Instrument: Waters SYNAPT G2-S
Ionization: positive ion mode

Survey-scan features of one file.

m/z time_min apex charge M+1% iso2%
81.0702 0.12 4.1e2 - - -
152.1009 0.16 4.9e2 - - -
337.2354 0.21 4.0e2 - - -
428.3717 0.21 3.9e2 - - -
367.3352 0.21 3.4e2 - - -
506.1848 0.23 5.5e2 - - -
230.2465 0.23 3.2e2 - - -
845.6913 0.26 5.5e2 - - -
281.0503 0.26 5.2e2 - - -
225.8652 0.31 3.1e3 - - -
670.5063 0.31 2.2e3 - - -
108.9614 0.31 2.2e3 - - -
219.0467 0.31 1.4e3 - - -
307.0958 0.33 7.1e3 1 22 -
399.1219 0.33 4.5e3 - - -
226.8720 0.33 4.3e3 - - -
254.8675 0.33 4.1e3 - - -
229.1407 0.33 3.8e3 - - -
106.0045 0.33 3.7e3 - - -
158.0962 0.33 3.3e3 - - -
180.8676 0.33 2.6e3 - - -
383.1276 0.33 2.5e3 - - -
441.8004 0.33 2.1e3 - - -
427.1166 0.33 2.1e3 - - -
93.9746 0.33 2.0e3 - - -
147.0307 0.33 1.8e3 - - -
291.1007 0.33 1.7e3 - - -
272.8785 0.33 1.7e3 - - -
267.8985 0.33 1.6e3 - - -
194.9354 0.33 1.6e3 - - -
197.8927 0.33 1.6e3 - - -
121.0284 0.33 1.5e3 - - -
125.9643 0.33 1.4e3 - - -
620.5077 0.36 1.5e4 1 38 10
526.3935 0.36 1.5e4 1 36 -
415.2101 0.36 1.4e4 1 25 -
614.4456 0.36 1.3e4 1 51 -
482.3673 0.36 8.4e3 1 37 -
230.8893 0.36 7.1e3 - - -
316.3204 0.36 6.2e3 - - -
